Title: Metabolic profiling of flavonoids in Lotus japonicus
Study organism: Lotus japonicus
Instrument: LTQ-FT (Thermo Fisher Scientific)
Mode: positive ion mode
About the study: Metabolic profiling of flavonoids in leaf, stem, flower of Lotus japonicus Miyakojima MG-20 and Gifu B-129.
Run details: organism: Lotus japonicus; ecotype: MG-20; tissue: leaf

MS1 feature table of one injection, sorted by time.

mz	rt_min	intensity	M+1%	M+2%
1071.0344	35.62	3.3e4	-	-
380.0320	35.63	2.1e4	-	-
1101.6551	35.63	2.0e4	-	-
376.0379	35.64	6.9e4	-	-
266.2325	35.64	3.4e4	-	-
1163.7318	35.64	1.8e4	-	-
810.3926	35.64	1.5e4	-	-
227.0574	35.64	1.3e4	-	-
640.2235	35.66	1.9e4	-	-
999.5705	35.67	3.6e4	-	-
1153.1958	35.67	2.5e4	-	-
999.7036	35.67	2.3e4	-	-
1071.1119	35.67	2.3e4	-	-
1249.5440	35.67	2.1e4	-	-
999.6370	35.69	2.8e4	-	-
1153.3497	35.69	2.2e4	-	-
1153.5036	35.70	2.2e4	-	-
235.1804	35.71	1.6e4	-	-
562.8429	35.71	1.5e4	-	-
379.0998	35.71	1.3e4	-	-
378.0349	35.72	5.4e4	-	-
271.1878	35.72	2.5e4	-	-
1071.1819	35.72	2.0e4	-	-
1249.2948	35.72	1.3e4	-	-
1118.6793	35.72	1.3e4	-	-
1153.5853	35.73	6.2e4	-	-
374.1444	35.74	4.0e4	-	-
550.8479	35.74	1.7e4	-	-
1249.2130	35.75	3.3e4	-	-
1070.8974	35.75	2.8e4	-	-
1071.0395	35.75	1.9e4	-	-
1071.2556	35.75	1.7e4	-	-
999.8378	35.75	1.4e4	-	-
937.1603	35.78	2.0e4	-	-
999.7708	35.78	1.8e4	-	-
999.7044	35.78	1.5e4	-	-
997.3411	35.78	1.4e4	-	-
249.2059	35.80	4.0e4	-	-
492.2437	35.80	3.8e4	-	-
1153.1187	35.80	1.7e4	-	-
1141.6567	35.80	1.5e4	-	-
457.2065	35.80	1.5e4	-	-
1070.9681	35.82	1.7e4	-	-
1102.6584	35.82	1.5e4	-	-
497.1990	35.82	1.4e4	-	-
1070.7540	35.82	1.4e4	-	-
1153.2708	35.83	2.5e4	-	-
943.3455	35.83	1.4e4	-	-
266.2324	35.85	3.7e4	-	-
304.6405	35.85	1.6e4	-	-
1070.8193	35.86	3.3e4	-	-
1071.1107	35.86	2.9e4	-	-
562.8429	35.86	1.5e4	-	-
304.6404	35.88	1.5e4	-	-
374.5645	35.88	1.3e4	55	-
377.0433	35.89	5.5e4	-	-
1071.1806	35.89	2.2e4	-	-
376.0379	35.91	6.4e4	-	-
271.1878	35.91	2.7e4	-	-
1140.6073	35.92	2.6e4	-	-
850.2450	35.92	2.1e4	-	-
1070.8935	35.92	1.5e4	-	-
1070.9680	35.92	1.3e4	-	-
1163.5634	35.94	1.3e4	-	-
849.2419	35.96	3.9e4	-	-
235.1802	35.96	1.4e4	-	-
378.0350	35.97	6.1e4	-	-
550.8480	35.97	2.1e4	52	-
932.6532	35.99	1.3e4	-	-
559.3619	36.00	1.5e4	-	-
321.1080	36.02	4.4e4	-	-
266.2324	36.03	3.3e4	-	-
1127.3338	36.05	4.1e4	53	22
249.2058	36.05	3.7e4	-	-
1048.8584	36.05	1.5e4	-	-
611.2878	36.06	2.6e4	-	-
271.1878	36.07	3.1e4	-	-
1048.9807	36.07	1.4e4	-	-
810.3976	36.07	7.5e4	-	-
763.2647	36.07	3.0e4	-	-
1140.6085	36.07	2.1e4	-	-
839.5892	36.08	2.8e4	-	-
762.9901	36.10	3.5e4	-	-
839.2879	36.10	2.6e4	-	-
695.2292	36.10	1.5e4	-	-
932.7647	36.10	1.5e4	-	-
249.2059	36.11	3.8e4	-	-
761.2532	36.11	2.1e4	-	-
796.2896	36.11	1.9e4	-	-
380.0336	36.12	7.1e4	-	-
839.3885	36.13	2.9e4	-	-
839.1881	36.13	2.8e4	-	-
1048.8617	36.14	1.5e4	-	-
235.1804	36.14	1.5e4	-	-
932.2089	36.14	1.3e4	-	-
762.8984	36.15	1.8e4	-	-
1198.5510	36.16	1.4e4	-	-
932.3196	36.18	1.7e4	-	-
763.1725	36.19	2.2e4	-	-
839.6887	36.19	1.3e4	-	-
